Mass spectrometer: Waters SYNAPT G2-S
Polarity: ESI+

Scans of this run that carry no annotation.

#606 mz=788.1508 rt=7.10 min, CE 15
136.0624 100 / 348.0646 50 / 369.1875 35 / 439.0979 63 / 440.1123 43 / 496.2712 34 / 587.3267 39 / 621.7430 35 / 623.7729 49 / 627.2932 38 / 639.9800 45 / 657.3124 41 / 724.5942 48 / 740.6256 43 / 743.9775 48 / 752.2990 42 / 756.8556 35 / 766.1799 60 / 767.3715 60 / 776.7145 74 / 782.9307 34 / 788.1443 68

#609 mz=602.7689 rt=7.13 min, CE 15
110.0721 41 / 120.0818 100 / 129.1014 33 / 129.1061 26 / 136.0634 38 / 152.0841 27 / 262.1522 24 / 457.1850 25 / 524.2689 35 / 533.9417 25 / 560.7997 38 / 569.7040 43 / 571.4458 30 / 581.8157 29 / 590.2872 34 / 592.6324 34 / 596.7839 40 / 596.8008 52 / 597.2922 46 / 597.7984 27 / 600.9939 25 / 602.7699 75

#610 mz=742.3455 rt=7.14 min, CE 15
159.0919 23 / 163.0702 21 / 199.1085 35 / 209.0891 23 / 231.1249 19 / 256.1422 27 / 284.1370 29 / 479.2490 25 / 620.3008 33 / 633.3168 23 / 637.3030 23 / 637.6445 20 / 648.2775 25 / 648.3257 20 / 661.6586 35 / 662.3331 29 / 681.3405 19 / 694.3193 22 / 710.2753 21 / 720.3179 20 / 738.7073 24 / 742.3530 100

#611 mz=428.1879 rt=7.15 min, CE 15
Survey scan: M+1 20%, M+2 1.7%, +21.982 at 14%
137.0228 4 / 199.0767 6 / 255.0648 100 / 256.0685 12

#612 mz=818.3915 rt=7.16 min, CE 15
226.1111 18 / 505.2719 20 / 549.2953 25 / 620.3281 24 / 709.6805 27 / 730.7273 18 / 738.3137 29 / 740.3511 21 / 741.6961 18 / 745.8840 19 / 765.9256 20 / 796.8416 23 / 799.1674 27 / 801.5090 37 / 809.4229 20 / 810.8099 19 / 812.6227 36 / 813.1044 20 / 813.6102 24 / 814.9040 26 / 816.4265 45 / 818.3939 100

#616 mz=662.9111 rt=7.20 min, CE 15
129.1024 100 / 185.0930 18 / 226.1212 21 / 274.1385 17 / 437.1515 26 / 485.2206 24 / 566.1931 29 / 611.9071 23 / 615.5139 20 / 617.3209 17 / 624.7484 31 / 634.1733 19 / 636.6474 20 / 641.9296 28 / 653.5410 26 / 655.5317 18 / 655.7325 18 / 659.1454 48 / 659.3376 27 / 659.9264 22 / 660.5207 24 / 661.2856 24

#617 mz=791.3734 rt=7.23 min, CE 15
130.0491 45 / 133.0604 40 / 227.0686 86 / 270.1472 41 / 288.1172 57 / 297.1105 44 / 316.1137 100 / 387.1525 43 / 632.8476 40 / 696.6526 42 / 718.1432 39 / 742.8078 52 / 748.3851 45 / 756.0258 47 / 756.0922 38 / 763.3098 59 / 770.9360 45 / 772.6725 40 / 779.7396 39 / 786.0542 47 / 789.5846 73 / 791.3824 87

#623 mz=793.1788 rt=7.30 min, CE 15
126.0549 42 / 129.1045 69 / 141.0650 38 / 151.8250 37 / 171.0789 45 / 212.1060 37 / 227.0687 42 / 316.1158 56 / 387.1484 51 / 582.6873 37 / 633.5377 38 / 663.3248 39 / 702.6177 42 / 736.1998 77 / 751.7011 39 / 780.0643 65 / 781.9320 43 / 786.6969 68 / 787.7682 54 / 789.3745 100 / 789.5936 48 / 791.5748 43

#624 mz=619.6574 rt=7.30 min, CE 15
110.0718 79 / 115.0865 79 / 129.0652 49 / 129.1018 100 / 147.1137 56 / 153.1006 51 / 169.1335 49 / 184.0610 59 / 282.0757 58 / 314.0361 57 / 374.1515 79 / 421.2190 51 / 465.7388 63 / 482.5341 66 / 533.3375 60 / 538.0577 51 / 552.7354 69 / 564.2988 51 / 589.0875 54 / 592.2308 53 / 599.2751 60 / 605.2947 69

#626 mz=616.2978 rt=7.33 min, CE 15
110.0711 18 / 129.1015 24 / 136.0777 26 / 453.7538 19 / 503.2680 25 / 527.2643 17 / 527.7455 28 / 528.2531 16 / 536.2542 22 / 538.2722 16 / 547.2926 17 / 549.2507 23 / 558.7773 20 / 573.2598 18 / 585.2581 42 / 587.2975 17 / 589.0307 22 / 593.7579 34 / 593.7722 54 / 607.2919 20 / 607.7858 27 / 616.3010 100

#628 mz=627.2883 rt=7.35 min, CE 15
110.0720 37 / 126.0539 35 / 129.1019 80 / 209.1157 33 / 381.2082 53 / 481.2904 35 / 515.7684 33 / 515.7819 44 / 516.2694 46 / 516.2840 57 / 535.9616 37 / 561.9473 60 / 564.3016 36 / 564.7927 35 / 570.2933 40 / 589.5295 100 / 593.1737 34 / 614.8583 57 / 619.2672 34 / 620.4670 32 / 620.4803 45 / 627.2867 63

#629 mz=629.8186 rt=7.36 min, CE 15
120.0804 60 / 129.1012 100 / 153.1003 48 / 173.0943 45 / 174.0966 44 / 236.1165 40 / 239.1496 40 / 284.1579 76 / 332.6801 60 / 381.7181 54 / 515.7782 69 / 516.2741 84 / 516.7685 52 / 538.2538 49 / 560.7672 46 / 565.0085 58 / 573.7279 55 / 606.0408 43 / 614.3052 47 / 615.0627 39 / 624.6085 46 / 629.8120 65
